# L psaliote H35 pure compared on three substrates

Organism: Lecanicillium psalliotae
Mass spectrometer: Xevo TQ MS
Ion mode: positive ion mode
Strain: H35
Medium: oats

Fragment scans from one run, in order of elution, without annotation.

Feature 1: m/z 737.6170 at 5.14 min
85.0299: 19.9; 97.0942: 20.9; 116.1089: 40.0; 129.0580: 22.4; 253.1963: 100.0; 254.1969: 33.5; 271.2032: 25.0; 340.3104: 20.9; 340.3282: 34.1; 579.3254: 27.8

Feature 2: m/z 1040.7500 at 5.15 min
104.1078: 11.3; 184.0739: 26.3; 502.3297: 18.9; 503.3326: 5.4; 520.3433: 100.0; 520.5381: 3.4; 520.6472: 2.2; 521.3441: 41.3; 522.3459: 7.1; 534.3556: 1.8

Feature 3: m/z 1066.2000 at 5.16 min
104.1076: 22.1; 184.0741: 25.2; 360.9802: 4.7; 502.3288: 20.5; 503.3292: 5.4; 520.3400: 100.0; 521.3419: 27.6; 576.2573: 5.2; 697.2415: 14.6; 1039.6678: 8.2

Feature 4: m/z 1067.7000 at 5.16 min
104.1073: 32.4; 184.0736: 31.5; 360.9709: 4.4; 502.3342: 18.3; 503.3230: 5.3; 520.3386: 100.0; 521.3430: 33.0; 522.3455: 6.0; 576.2637: 5.4; 697.2378: 6.6

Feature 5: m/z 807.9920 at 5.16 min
104.1075: 39.1; 184.0742: 68.6; 498.3763: 57.0; 499.3817: 18.0; 502.3284: 36.3; 520.3398: 100.0; 521.3427: 29.2; 576.2545: 24.0; 707.4484: 29.0; 709.4642: 14.5

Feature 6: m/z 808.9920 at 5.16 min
104.1061: 50.0; 184.0748: 68.3; 236.1516: 22.9; 480.3663: 35.3; 498.3776: 100.0; 499.3792: 41.2; 502.3246: 51.1; 520.3387: 94.2; 708.4537: 32.3; 709.4588: 31.3

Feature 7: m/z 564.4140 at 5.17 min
74.0601: 55.8; 235.1334: 46.4; 282.2820: 100.0; 300.2890: 89.5; 308.1866: 62.2; 441.8019: 29.8; 505.2994: 35.1; 520.3341: 26.9; 546.4131: 48.0; 547.4178: 25.3

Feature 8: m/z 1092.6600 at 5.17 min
360.9785: 8.9; 502.3318: 7.6; 561.2625: 5.4; 629.2553: 14.4; 697.2457: 27.0; 698.2517: 6.2; 741.3036: 11.8; 755.2952: 6.2; 965.4432: 8.7; 1077.4821: 100.0

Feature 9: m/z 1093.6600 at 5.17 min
104.1054: 4.6; 697.2388: 4.5; 736.3972: 5.0; 741.3132: 3.3; 851.4217: 4.6; 947.4036: 3.3; 964.5035: 4.1; 965.4317: 13.7; 1077.4827: 100.0; 1078.4791: 29.8

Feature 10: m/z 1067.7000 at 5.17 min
227.0897: 38.7; 452.1915: 40.4; 461.1990: 58.0; 498.3738: 33.2; 502.3238: 55.5; 520.3334: 100.0; 552.4116: 39.3; 620.2987: 38.7; 734.7115: 33.4; 839.2906: 40.7

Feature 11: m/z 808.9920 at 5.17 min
236.1494: 22.9; 480.3711: 40.8; 481.3702: 11.5; 498.3791: 100.0; 499.3818: 47.0; 520.3361: 10.6; 692.4373: 8.7; 707.4411: 21.7; 708.4496: 15.7; 709.4632: 25.0

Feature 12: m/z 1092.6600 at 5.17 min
640.0820: 5.5; 712.2443: 5.3; 724.3264: 4.7; 736.4171: 6.2; 741.3027: 8.4; 806.3486: 5.4; 892.7936: 7.0; 965.4368: 15.6; 1053.2614: 4.9; 1077.4774: 100.0

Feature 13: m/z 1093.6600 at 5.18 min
429.1219: 4.5; 652.0136: 4.6; 741.3024: 6.6; 917.4264: 4.3; 936.4927: 6.9; 947.4307: 5.1; 965.4212: 17.1; 966.4381: 7.6; 1077.4854: 100.0; 1078.4834: 34.3

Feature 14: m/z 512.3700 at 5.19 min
123.1163: 5.3; 255.2316: 13.8; 278.1538: 3.2; 278.1676: 2.3; 312.2898: 100.0; 313.2923: 18.1; 338.3051: 3.6

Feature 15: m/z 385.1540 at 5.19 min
130.1235: 25.6; 170.9959: 58.1; 172.9890: 26.8; 185.0097: 50.1; 253.0722: 46.8; 282.2790: 37.8; 344.1448: 48.0; 345.1509: 97.4; 346.1590: 62.2; 347.1539: 100.0

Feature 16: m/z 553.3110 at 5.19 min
343.1993: 54.7; 356.2189: 32.4; 396.2525: 37.2; 422.2325: 36.8; 439.2578: 100.0; 440.2487: 80.7; 518.2909: 43.7; 535.3144: 77.9; 536.3083: 86.5; 537.3055: 32.2

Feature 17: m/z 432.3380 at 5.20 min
282.2795: 36.6; 300.2875: 42.3; 349.1466: 100.0; 350.1496: 36.1; 351.1454: 16.5; 351.1615: 15.1; 353.1622: 7.2; 390.1826: 6.5; 391.1837: 24.5; 414.3586: 10.3

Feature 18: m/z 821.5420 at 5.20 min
236.1496: 17.9; 480.3680: 28.0; 498.3785: 86.6; 499.3822: 24.3; 690.4177: 25.3; 707.4474: 100.0; 708.4493: 39.9; 709.4615: 20.0; 778.5112: 29.5; 779.5119: 12.8

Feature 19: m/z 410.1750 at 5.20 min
332.1523: 26.3; 364.3129: 15.4; 368.2213: 25.1; 369.2066: 100.0; 370.2009: 27.7; 376.3174: 16.7; 380.3495: 14.5; 391.2958: 24.7; 392.3521: 20.5; 394.3285: 87.8

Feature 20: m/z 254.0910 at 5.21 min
169.0760: 10.3; 193.0764: 7.1; 211.0868: 100.0; 212.0898: 16.1; 220.0995: 17.6; 235.1224: 13.6

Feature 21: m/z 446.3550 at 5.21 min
128.1075: 13.9; 188.1281: 28.5; 235.1818: 39.9; 263.1750: 35.8; 368.3515: 23.7; 386.3618: 30.2; 399.2972: 15.6; 417.3111: 100.0; 418.3149: 46.6; 428.3729: 50.6

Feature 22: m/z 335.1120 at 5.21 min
151.0045: 62.7; 170.9960: 92.2; 172.9895: 63.5; 185.0097: 91.3; 209.0100: 54.5; 223.1548: 100.0; 237.0408: 57.5; 239.0572: 54.0; 251.0546: 60.6; 333.1387: 65.5

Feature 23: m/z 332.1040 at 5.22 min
170.9938: 100.0; 177.0216: 53.7; 185.0126: 82.6; 211.0274: 48.7; 223.0262: 41.6; 223.1507: 66.7; 237.0411: 56.5; 251.0629: 58.8; 265.0751: 52.9; 291.0974: 47.1

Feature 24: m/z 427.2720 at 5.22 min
285.1866: 25.7; 303.2024: 11.1; 385.1890: 100.0; 386.1958: 21.5; 387.1865: 78.2; 388.1802: 13.9; 388.2053: 11.7; 389.1886: 19.5; 391.2992: 9.9; 409.3078: 41.8

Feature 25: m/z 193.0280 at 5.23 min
72.9356: 29.3; 113.9640: 67.2; 138.0672: 100.0; 140.0513: 22.8; 151.0554: 81.3; 167.0605: 19.2; 178.0789: 26.6; 179.0840: 23.0; 180.0942: 27.0; 191.0863: 23.2

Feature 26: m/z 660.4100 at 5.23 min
271.0658: 11.8; 393.3102: 17.9; 405.2256: 10.1; 528.3619: 14.3; 529.3416: 100.0; 529.3818: 9.3; 530.3465: 17.5; 531.3002: 9.5; 644.3588: 10.8; 660.4077: 46.2

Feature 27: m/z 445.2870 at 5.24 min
188.1283: 11.6; 235.1805: 33.1; 263.1752: 46.0; 368.3517: 7.2; 386.3637: 11.4; 417.3111: 100.0; 418.3152: 25.3; 426.3404: 10.6; 427.2948: 9.8; 428.3730: 17.5

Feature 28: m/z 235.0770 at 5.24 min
193.1000: 11.8; 193.9313: 11.1; 195.0783: 10.5; 195.0884: 9.2; 195.9328: 18.0; 206.0824: 52.3; 219.0939: 17.5; 220.0986: 100.0; 221.1028: 15.6; 222.0787: 11.1

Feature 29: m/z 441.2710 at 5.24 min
165.0954: 10.4; 235.1789: 35.7; 255.1810: 13.7; 263.1742: 33.4; 395.2957: 16.0; 417.3106: 100.0; 423.2905: 47.8; 425.3047: 15.3; 426.3407: 46.0; 427.2928: 27.4

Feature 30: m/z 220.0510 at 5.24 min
96.9621: 100.0; 97.9676: 41.2; 137.9865: 43.0; 141.9573: 42.1; 178.0155: 58.2; 181.0749: 34.4; 181.1002: 29.4; 201.0455: 65.3; 206.1070: 30.1; 207.0343: 27.7

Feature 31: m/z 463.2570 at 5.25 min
297.0986: 49.5; 310.1290: 77.7; 331.1507: 80.9; 365.1098: 51.0; 409.2423: 100.0; 425.1239: 73.9; 425.2986: 59.0; 426.1367: 51.0; 448.3130: 76.9; 448.7283: 89.3

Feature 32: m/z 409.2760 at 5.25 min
149.0778: 59.9; 217.2127: 41.3; 249.8428: 100.0; 253.1911: 74.7; 283.1873: 46.9; 310.7903: 42.2; 350.3440: 83.3; 380.3464: 42.6; 392.3584: 47.7; 394.9574: 59.9

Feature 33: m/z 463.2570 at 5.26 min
197.1314: 47.1; 263.2382: 47.6; 267.0695: 41.1; 309.7025: 38.4; 318.1000: 65.5; 345.1951: 50.9; 421.1666: 48.2; 434.1407: 100.0; 435.0543: 48.2; 445.1690: 39.0

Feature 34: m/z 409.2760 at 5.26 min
83.0874: 55.1; 131.0898: 53.1; 241.2022: 49.0; 283.1812: 46.7; 339.2321: 62.6; 346.1338: 51.0; 368.1420: 51.7; 378.3440: 61.9; 385.6640: 93.2; 390.3399: 100.0

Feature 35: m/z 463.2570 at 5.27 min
186.1220: 48.5; 276.0931: 52.7; 307.2615: 61.2; 320.2062: 51.5; 365.3266: 54.5; 366.1452: 54.5; 378.0805: 90.9; 383.2074: 100.0; 418.2790: 53.9; 463.2547: 95.1

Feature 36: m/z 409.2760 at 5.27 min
164.0165: 72.9; 219.1227: 36.5; 229.0343: 41.6; 229.1131: 39.6; 241.7938: 100.0; 243.1445: 44.3; 254.0529: 49.0; 283.1672: 82.0; 327.0819: 37.7; 393.3106: 61.6

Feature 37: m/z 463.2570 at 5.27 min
253.0867: 40.7; 364.3232: 56.4; 380.2103: 30.4; 380.2264: 26.3; 381.2038: 100.0; 423.1034: 25.8; 443.0249: 28.5; 444.1375: 25.6; 445.3708: 26.5; 463.2549: 50.5

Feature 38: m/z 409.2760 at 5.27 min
170.1216: 28.3; 211.1344: 41.8; 261.2442: 28.3; 338.1850: 30.4; 367.1427: 39.5; 367.2126: 100.0; 368.2177: 66.9; 378.3427: 28.8; 379.3263: 31.8; 390.3370: 83.5

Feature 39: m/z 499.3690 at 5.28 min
144.1025: 8.4; 236.1555: 91.8; 236.2865: 7.6; 237.1534: 24.8; 238.1551: 2.7; 480.3761: 100.0; 480.5649: 6.9; 480.6625: 4.7; 481.3748: 65.1; 482.3755: 14.4

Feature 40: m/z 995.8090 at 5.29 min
236.1495: 5.9; 480.3683: 19.9; 481.3727: 5.0; 498.3796: 100.0; 498.5668: 1.4; 499.3821: 27.4; 500.3863: 4.4

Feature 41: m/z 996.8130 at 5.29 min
236.1490: 7.4; 237.1522: 1.1; 480.3683: 20.2; 481.3724: 8.0; 482.3770: 1.5; 498.3795: 100.0; 498.4473: 1.1; 499.3828: 35.4; 500.3852: 6.3

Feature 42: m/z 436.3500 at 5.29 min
348.1400: 18.6; 353.1418: 100.0; 353.1772: 33.2; 354.1439: 38.2; 354.1657: 20.4; 354.1851: 17.6; 355.1375: 17.8; 394.1470: 27.8; 395.2908: 17.1; 421.2691: 34.4

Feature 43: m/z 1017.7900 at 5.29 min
411.6803: 63.5; 436.3076: 91.6; 520.3544: 81.4; 520.3754: 77.3; 521.3608: 87.0; 575.2559: 78.0; 576.2797: 79.3; 577.2674: 100.0; 719.3710: 58.1; 723.0914: 66.4

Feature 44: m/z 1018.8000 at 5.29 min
379.2543: 49.5; 489.2740: 53.2; 520.2368: 46.5; 543.3695: 47.5; 547.2529: 51.5; 577.2693: 100.0; 612.2607: 50.2; 703.3627: 63.3; 739.3235: 46.5; 985.4269: 52.5

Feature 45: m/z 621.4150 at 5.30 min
339.1800: 1.2; 349.1401: 1.5; 413.2184: 2.8; 414.2224: 2.2; 415.2165: 1.4; 416.2181: 1.1; 575.2703: 6.8; 576.2805: 2.8; 577.2726: 3.7; 621.4197: 100.0

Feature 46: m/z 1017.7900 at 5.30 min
201.0038: 63.0; 521.3539: 73.7; 575.2587: 67.6; 577.2773: 89.5; 692.4105: 100.0; 739.3259: 97.5; 932.3734: 86.5; 1000.4990: 84.0; 1001.5169: 67.4; 1002.5013: 79.0

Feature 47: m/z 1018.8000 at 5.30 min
113.0616: 66.1; 489.2855: 82.7; 491.2903: 100.0; 575.2642: 93.5; 619.3402: 72.1; 633.2180: 87.6; 667.3686: 68.0; 889.4850: 73.2; 1001.5128: 71.5; 1002.5260: 88.5

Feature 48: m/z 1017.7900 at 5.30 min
415.2195: 46.4; 575.2733: 52.6; 577.2650: 100.0; 618.3251: 41.1; 665.3531: 37.0; 871.4793: 39.3; 888.4639: 56.0; 1000.5257: 70.7; 1001.5123: 71.5; 1002.5187: 46.0

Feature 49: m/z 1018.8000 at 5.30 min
339.2918: 41.9; 342.1607: 35.2; 538.1739: 47.8; 577.2662: 35.5; 665.3533: 43.1; 667.3437: 76.2; 891.4743: 47.2; 998.5993: 36.0; 1001.4974: 100.0; 1002.4880: 43.1

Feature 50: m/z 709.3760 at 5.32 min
215.0567: 13.6; 285.0911: 15.3; 337.1683: 11.6; 351.1463: 31.8; 353.1460: 21.1; 355.1771: 100.0; 356.1831: 11.6; 357.1718: 32.7; 415.2014: 36.4; 690.3295: 19.7

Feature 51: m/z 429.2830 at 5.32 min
176.0947: 18.5; 247.1802: 74.9; 344.1429: 52.1; 345.1491: 17.4; 348.1488: 27.5; 349.1461: 100.0; 350.1491: 18.5; 351.1475: 72.5; 390.1490: 49.1; 391.1551: 14.5

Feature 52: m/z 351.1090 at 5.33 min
155.0002: 28.3; 170.9945: 84.2; 185.0117: 52.4; 194.9954: 33.5; 197.0107: 28.4; 211.0258: 69.0; 237.0792: 100.0; 239.0758: 42.2; 253.0734: 92.2; 255.0702: 37.5

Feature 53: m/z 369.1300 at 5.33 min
267.0002: 43.4; 326.9676: 36.8; 328.1497: 46.7; 329.1437: 24.2; 329.1616: 31.9; 331.1387: 54.5; 331.1607: 36.4; 331.1773: 98.1; 351.2663: 35.1; 355.0718: 100.0

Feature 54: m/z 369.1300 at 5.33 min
267.0001: 13.1; 326.9681: 25.5; 327.9691: 11.2; 328.1507: 28.4; 329.1524: 19.6; 330.1617: 23.8; 331.1342: 30.6; 331.1710: 100.0; 351.2743: 11.5; 355.0719: 49.0

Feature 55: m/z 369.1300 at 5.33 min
267.0002: 15.7; 270.1945: 10.0; 311.2938: 13.1; 326.9669: 13.1; 328.1478: 20.1; 329.1525: 27.4; 330.1339: 10.6; 330.1670: 17.3; 331.1695: 100.0; 355.0679: 30.7

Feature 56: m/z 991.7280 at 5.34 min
104.1074: 8.0; 184.0738: 13.6; 478.3300: 13.0; 479.3319: 2.5; 496.3412: 100.0; 496.5282: 1.6; 497.3433: 20.3; 498.3411: 1.2; 498.3766: 4.8

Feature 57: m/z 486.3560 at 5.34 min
144.1016: 3.5; 236.1498: 87.1; 237.1519: 7.9; 468.3688: 100.0; 469.3716: 32.0; 470.3740: 8.0

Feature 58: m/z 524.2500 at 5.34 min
144.0990: 11.5; 182.1535: 19.8; 184.0724: 100.0; 278.1586: 12.8; 478.3313: 36.5; 479.3310: 16.3; 496.2330: 22.0; 496.3401: 65.2; 497.3427: 12.0; 498.3776: 18.7

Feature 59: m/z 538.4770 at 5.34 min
104.1061: 14.7; 170.1542: 74.8; 184.0723: 100.0; 185.0752: 15.5; 260.1501: 15.8; 278.1587: 23.4; 335.1693: 15.7; 478.3382: 24.1; 496.3185: 15.2; 496.3405: 55.5

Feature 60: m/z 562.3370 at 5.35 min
86.0963: 11.1; 104.1091: 2.9; 130.0614: 3.4; 184.0734: 100.0; 185.0778: 9.3; 203.1138: 2.9; 304.1579: 3.1; 521.2084: 2.7; 557.3676: 3.1; 562.3397: 38.0

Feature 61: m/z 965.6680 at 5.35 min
113.0648: 74.6; 131.0802: 85.8; 226.1105: 83.3; 369.3125: 86.4; 467.2435: 51.0; 593.4023: 100.0; 593.4302: 68.4; 835.5525: 55.7; 836.5385: 72.2; 853.5789: 55.1

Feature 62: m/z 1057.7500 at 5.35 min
184.0743: 93.1; 490.2769: 7.5; 496.3463: 33.9; 497.3490: 8.6; 498.3774: 7.4; 499.3851: 7.3; 504.3445: 19.9; 562.3484: 100.0; 563.3430: 11.5; 572.7135: 8.9

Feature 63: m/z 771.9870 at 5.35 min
184.0737: 81.3; 248.1106: 71.8; 284.1258: 56.7; 316.2822: 67.6; 393.0914: 59.8; 466.6661: 49.4; 496.3378: 100.0; 506.2047: 56.0; 711.5716: 51.4; 770.4639: 65.2

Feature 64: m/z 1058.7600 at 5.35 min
86.0946: 14.5; 184.0740: 100.0; 305.0517: 13.3; 339.2805: 14.9; 438.2514: 14.7; 496.3337: 25.8; 499.3897: 16.9; 504.3454: 24.7; 562.3421: 46.2; 562.3661: 40.0

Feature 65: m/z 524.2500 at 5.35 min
86.0966: 5.4; 125.0001: 7.1; 182.1549: 7.8; 184.0736: 100.0; 185.0761: 21.7; 186.0778: 4.4; 260.1517: 6.6; 278.1597: 16.8; 496.3380: 3.8; 498.3843: 2.4

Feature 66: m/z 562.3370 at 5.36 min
144.0999: 11.7; 184.0735: 100.0; 294.1185: 8.1; 410.2767: 8.1; 463.1960: 8.5; 474.2010: 14.1; 521.2889: 13.3; 523.3029: 19.7; 546.3328: 12.6; 562.3386: 83.3

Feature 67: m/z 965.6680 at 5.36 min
114.0586: 37.3; 184.0754: 68.4; 369.3199: 100.0; 498.3687: 44.5; 541.5135: 52.4; 555.0492: 55.8; 559.3689: 40.3; 573.2537: 47.2; 607.2474: 56.1; 609.2436: 36.1

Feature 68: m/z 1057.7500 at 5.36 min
184.0733: 100.0; 395.1012: 39.7; 411.2401: 45.1; 446.1298: 24.6; 475.1644: 33.3; 504.3482: 34.6; 522.3380: 24.9; 554.2131: 26.1; 560.3105: 36.1; 580.7324: 25.0

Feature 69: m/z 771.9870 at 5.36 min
257.0709: 22.9; 337.2689: 20.8; 355.1746: 100.0; 415.2035: 86.5; 416.2024: 33.5; 480.2098: 23.0; 541.1328: 24.3; 567.3057: 20.5; 754.4581: 21.0; 770.4384: 29.3

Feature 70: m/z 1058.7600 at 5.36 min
104.0981: 47.0; 184.0650: 58.8; 184.0808: 48.2; 223.1425: 43.0; 504.3460: 56.9; 522.3547: 100.0; 575.1404: 45.6; 613.7684: 42.4; 666.1603: 44.3; 1028.6088: 68.7

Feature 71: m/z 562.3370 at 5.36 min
184.0753: 45.4; 463.2830: 8.1; 474.1863: 11.4; 476.1959: 9.1; 503.0822: 8.5; 521.2847: 38.7; 522.2767: 14.1; 523.2410: 10.4; 523.3024: 100.0; 524.3120: 17.9

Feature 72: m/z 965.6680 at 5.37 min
353.1447: 100.0; 356.1952: 61.7; 375.3184: 94.2; 502.1029: 68.1; 532.2172: 66.5; 570.1547: 54.9; 593.4216: 91.2; 609.2429: 55.3; 885.3826: 55.5; 965.6564: 63.0

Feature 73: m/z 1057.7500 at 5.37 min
184.0724: 100.0; 214.1366: 54.4; 306.2876: 59.1; 522.3498: 75.8; 524.2948: 74.7; 540.1426: 56.9; 573.2638: 58.1; 580.2485: 53.3; 635.2719: 62.9; 683.3270: 57.2

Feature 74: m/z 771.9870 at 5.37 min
133.1040: 17.4; 316.2833: 20.3; 337.1572: 21.9; 355.1733: 53.7; 401.2255: 18.2; 415.2023: 100.0; 477.2249: 17.5; 685.5355: 22.4; 755.5342: 16.2; 770.4375: 16.5

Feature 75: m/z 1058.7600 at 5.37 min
184.0745: 100.0; 225.1225: 34.1; 233.1333: 32.0; 399.1116: 53.4; 466.2110: 52.6; 499.0668: 42.5; 522.3538: 51.6; 538.1816: 31.8; 549.2827: 37.3; 1013.5046: 56.5

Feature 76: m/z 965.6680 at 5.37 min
502.3495: 69.2; 560.4247: 58.6; 593.4210: 79.1; 607.2329: 100.0; 609.2260: 73.7; 623.1979: 75.2; 661.3168: 67.0; 765.4570: 57.5; 874.4723: 60.4; 965.6611: 78.5

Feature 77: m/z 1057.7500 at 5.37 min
397.2179: 58.6; 549.2103: 43.9; 573.2549: 54.3; 597.1982: 63.0; 632.3140: 100.0; 666.1672: 57.7; 690.7516: 47.4; 700.4401: 51.4; 724.2983: 45.8; 927.4117: 51.4

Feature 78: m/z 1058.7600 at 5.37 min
184.0705: 56.2; 335.1673: 57.6; 496.3448: 47.4; 521.0765: 43.2; 549.1989: 100.0; 564.3329: 48.8; 600.3829: 43.9; 641.5172: 53.7; 674.4442: 76.9; 817.1724: 45.3

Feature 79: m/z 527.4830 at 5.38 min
184.1701: 100.0; 185.1728: 9.8; 326.3059: 9.2; 508.4837: 4.7; 509.4710: 10.6; 510.4723: 3.7

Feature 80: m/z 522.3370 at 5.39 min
86.0968: 5.3; 125.0006: 6.1; 182.1542: 7.2; 184.0735: 100.0; 184.1696: 9.0; 185.0772: 6.5; 449.1454: 7.2; 481.2883: 15.7; 482.2924: 5.1; 504.3425: 3.5

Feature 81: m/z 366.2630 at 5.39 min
282.2795: 13.7; 286.2038: 11.0; 320.2983: 19.2; 324.9879: 13.2; 326.1344: 12.2; 326.9671: 100.0; 327.9654: 19.7; 328.1509: 25.0; 350.3455: 33.0; 366.2590: 12.0

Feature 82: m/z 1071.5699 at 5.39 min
406.2312: 9.5; 422.3296: 10.3; 576.2843: 10.1; 577.2707: 12.7; 737.3286: 20.0; 738.3179: 11.8; 1053.4824: 100.0; 1054.4860: 39.6; 1054.5242: 11.7; 1055.4879: 23.1

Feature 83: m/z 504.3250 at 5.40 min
360.1799: 19.0; 400.9843: 16.7; 409.2155: 20.0; 410.1902: 18.6; 410.2167: 14.1; 411.2028: 10.6; 463.2780: 22.0; 465.3153: 100.0; 466.3104: 23.7; 488.4194: 11.7

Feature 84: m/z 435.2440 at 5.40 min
348.1433: 16.0; 352.1527: 21.7; 353.1425: 100.0; 354.1378: 11.4; 354.1583: 11.8; 355.1414: 17.0; 375.2496: 54.1; 390.3008: 17.3; 394.1404: 23.4; 420.3087: 50.9

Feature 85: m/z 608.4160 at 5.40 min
215.1377: 24.5; 282.2765: 23.5; 328.2857: 21.5; 564.4109: 22.7; 569.2234: 41.8; 569.2721: 30.2; 575.2707: 28.5; 577.2868: 44.3; 578.2769: 25.3; 592.3832: 100.0

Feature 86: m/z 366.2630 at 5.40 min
283.2675: 22.8; 285.0990: 11.3; 311.2931: 15.3; 324.9871: 18.7; 325.1351: 9.3; 326.9680: 100.0; 327.1414: 12.3; 327.9808: 10.6; 328.1508: 38.6; 339.1642: 20.0

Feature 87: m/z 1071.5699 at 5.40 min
413.2025: 42.9; 647.0228: 33.3; 733.8589: 46.4; 893.4707: 40.6; 927.4976: 38.2; 1028.4629: 47.1; 1040.5282: 39.1; 1053.4666: 93.4; 1053.5175: 98.6; 1054.4747: 100.0

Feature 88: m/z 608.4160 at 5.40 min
300.2947: 16.7; 328.2864: 24.6; 413.2155: 17.5; 546.3798: 15.4; 550.2582: 23.7; 564.3836: 18.3; 565.3961: 26.1; 590.3561: 14.9; 592.3828: 100.0; 593.3835: 33.0

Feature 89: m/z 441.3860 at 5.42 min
283.2637: 28.7; 284.2669: 6.3; 300.2899: 13.0; 301.2922: 3.6; 340.3220: 100.0; 341.3247: 25.6; 342.3282: 3.3; 384.3477: 3.0; 392.3525: 3.0; 422.3636: 3.7

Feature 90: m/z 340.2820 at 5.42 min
84.0809: 1.6; 102.0919: 9.8; 135.1158: 1.2; 283.2634: 92.7; 284.2679: 17.4; 285.2727: 1.8; 300.2348: 6.3; 301.0758: 7.6; 301.2351: 100.0; 302.2392: 18.3

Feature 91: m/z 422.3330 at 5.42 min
165.0914: 31.3; 217.1227: 83.0; 218.1265: 11.3; 231.1382: 15.8; 257.1540: 10.5; 362.3419: 16.2; 392.3523: 63.4; 393.3556: 15.8; 404.3534: 100.0; 405.3544: 29.2

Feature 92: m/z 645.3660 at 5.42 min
170.9953: 4.4; 295.0844: 3.9; 309.0999: 5.2; 349.1437: 3.7; 351.1470: 100.0; 352.1494: 19.8; 353.1427: 35.7; 354.1481: 6.0; 369.1568: 4.4; 645.3685: 46.7

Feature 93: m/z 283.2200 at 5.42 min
133.1014: 42.6; 200.8574: 19.7; 205.1195: 22.9; 213.8895: 42.9; 229.1277: 20.3; 266.9969: 62.5; 267.1770: 32.6; 268.0010: 26.5; 268.9774: 100.0; 269.1847: 23.9

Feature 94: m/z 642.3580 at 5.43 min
170.9973: 3.5; 241.0509: 6.8; 309.1039: 3.8; 348.1428: 25.8; 349.1469: 55.0; 350.1519: 32.7; 351.1467: 100.0; 527.2839: 7.4; 583.3474: 4.5; 642.3645: 42.5

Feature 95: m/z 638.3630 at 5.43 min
347.1521: 2.1; 348.1470: 2.3; 510.0800: 1.9; 594.3966: 2.5; 594.4208: 1.8; 595.2185: 2.5; 620.3792: 2.2; 621.3745: 1.9; 623.3926: 3.3; 638.3641: 100.0

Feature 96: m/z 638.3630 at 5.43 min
217.1217: 4.9; 431.1872: 2.5; 594.4052: 6.8; 597.3044: 2.7; 619.2755: 2.5; 619.4506: 2.6; 620.3669: 2.7; 621.3394: 2.2; 623.3967: 2.4; 638.3640: 100.0

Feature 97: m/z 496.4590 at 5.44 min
170.1544: 71.1; 171.1574: 6.2; 184.0738: 7.3; 236.1496: 60.6; 310.3099: 8.7; 478.4717: 6.2; 479.4613: 9.3; 480.3692: 100.0; 481.3718: 24.4

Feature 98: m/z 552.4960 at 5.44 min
104.1089: 9.5; 184.0736: 27.3; 184.1692: 100.0; 352.3209: 10.9; 377.2680: 10.4; 504.3410: 11.2; 505.3446: 8.5; 522.3579: 27.4; 523.3557: 13.7; 535.4846: 13.3

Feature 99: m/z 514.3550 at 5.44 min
144.1034: 8.0; 236.1546: 8.6; 260.1501: 38.5; 263.2366: 6.6; 278.1606: 100.0; 279.1627: 9.7; 337.2709: 11.1; 454.3522: 11.7; 472.3683: 6.1; 497.3016: 5.7

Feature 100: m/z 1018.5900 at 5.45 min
489.2739: 29.0; 522.3552: 28.6; 573.2574: 100.0; 575.2615: 46.4; 593.2755: 43.3; 665.3408: 37.5; 666.3477: 29.5; 1000.5172: 67.6; 1001.5059: 91.2; 1001.5459: 29.7

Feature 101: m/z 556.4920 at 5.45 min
184.0746: 27.2; 186.1496: 100.0; 385.1996: 74.9; 399.2077: 28.1; 515.2856: 30.2; 516.2929: 30.2; 537.7211: 49.5; 538.2379: 38.5; 540.2356: 26.2; 542.2480: 32.3

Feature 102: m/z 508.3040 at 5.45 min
182.1544: 16.8; 183.1595: 2.2; 322.1549: 2.2; 358.3124: 2.9; 465.3009: 9.7; 466.3014: 100.0; 467.3042: 25.7; 468.2896: 2.6; 491.4723: 3.5; 506.3583: 2.1

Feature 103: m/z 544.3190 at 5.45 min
104.1072: 11.1; 135.0339: 2.9; 152.0576: 44.6; 248.0912: 13.6; 249.0934: 3.4; 339.2872: 3.4; 415.2959: 3.0; 485.2632: 100.0; 486.2674: 30.1; 530.2528: 3.1

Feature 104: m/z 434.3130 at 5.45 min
271.0801: 17.0; 346.1619: 35.1; 347.1599: 18.8; 351.1686: 27.9; 352.1802: 31.2; 353.1769: 100.0; 354.1772: 25.5; 355.1758: 45.8; 393.1981: 27.4; 394.1906: 14.4

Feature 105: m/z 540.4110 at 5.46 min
123.1173: 5.9; 283.2636: 14.0; 284.2669: 2.4; 300.2898: 2.9; 340.3233: 100.0; 340.8268: 1.5; 341.3250: 26.1; 342.3278: 2.6; 366.3370: 4.3; 422.3998: 1.7

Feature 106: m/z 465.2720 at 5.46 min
283.0647: 22.2; 309.2789: 17.5; 366.3370: 78.4; 385.1893: 35.3; 387.2023: 27.2; 407.2778: 100.0; 424.1966: 32.4; 425.1997: 17.4; 426.2094: 19.6; 427.2141: 20.1

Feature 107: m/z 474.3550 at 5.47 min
144.1041: 3.7; 208.1209: 2.7; 236.1495: 98.0; 237.1535: 8.2; 412.3844: 3.0; 433.3043: 2.4; 456.3674: 100.0; 457.3702: 36.9; 458.3768: 3.4; 459.2902: 6.0

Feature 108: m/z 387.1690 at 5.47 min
246.0692: 5.9; 307.1413: 8.2; 344.1421: 6.0; 345.1557: 7.1; 346.1588: 100.0; 347.1658: 45.9; 348.1655: 15.3; 349.1517: 18.4; 349.1871: 5.4; 350.1667: 14.4

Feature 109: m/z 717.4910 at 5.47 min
270.0721: 9.7; 345.2515: 10.2; 385.1944: 7.2; 387.2048: 100.0; 388.2085: 26.8; 389.1992: 28.8; 466.6776: 6.2; 678.3619: 7.7; 687.3408: 6.9; 717.5009: 13.6

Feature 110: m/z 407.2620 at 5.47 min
265.1570: 44.1; 283.1684: 61.0; 367.2274: 52.1; 369.2309: 56.6; 389.2852: 100.0; 390.2872: 46.2; 390.3373: 49.6; 391.3000: 74.4; 392.3031: 40.4; 392.3515: 57.3

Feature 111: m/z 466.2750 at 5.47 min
366.3398: 29.1; 385.1851: 26.5; 387.2146: 27.2; 407.2776: 100.0; 409.2840: 52.0; 424.1876: 45.3; 425.1895: 23.8; 425.3036: 20.1; 426.2058: 27.3; 438.3016: 47.1

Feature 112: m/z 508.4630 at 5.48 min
182.1527: 100.0; 184.0738: 69.3; 250.1292: 54.0; 447.2855: 16.0; 466.3082: 41.5; 467.3071: 26.9; 469.2113: 15.7; 490.3074: 23.4; 492.2700: 27.0; 494.3877: 17.4

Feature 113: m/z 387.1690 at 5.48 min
307.1370: 52.0; 345.1470: 23.0; 346.1580: 100.0; 347.1608: 40.1; 348.1491: 21.2; 348.1673: 14.4; 349.1458: 27.9; 349.1643: 26.9; 349.1867: 13.9; 358.2759: 34.1

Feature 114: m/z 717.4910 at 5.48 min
180.0800: 84.9; 255.1111: 100.0; 268.0984: 83.6; 345.2555: 89.1; 387.2103: 94.2; 505.2318: 75.8; 671.3262: 94.4; 675.3613: 71.6; 684.3138: 73.4; 699.3994: 71.9

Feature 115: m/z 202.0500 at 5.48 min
122.9740: 100.0; 140.9851: 27.3; 147.1158: 23.1; 159.0828: 42.7; 164.0005: 82.6; 164.0098: 20.0; 164.0630: 47.3; 173.0966: 24.3; 174.1063: 23.0; 187.1104: 17.9

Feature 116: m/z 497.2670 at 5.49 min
184.0746: 4.8; 236.1499: 52.3; 237.1540: 4.5; 325.2165: 6.1; 353.2089: 11.8; 371.2204: 100.0; 372.2236: 19.6; 480.3689: 75.9; 481.3715: 20.9; 482.3737: 4.9

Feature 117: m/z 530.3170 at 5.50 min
119.0347: 1.2; 136.0625: 100.0; 136.1599: 2.1; 137.0642: 6.5

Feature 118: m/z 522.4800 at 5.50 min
104.1070: 20.4; 170.1534: 17.9; 184.0737: 100.0; 408.2150: 8.8; 426.2288: 27.8; 427.2310: 8.7; 464.3191: 11.2; 481.2901: 24.1; 483.3097: 10.3; 504.3443: 30.5
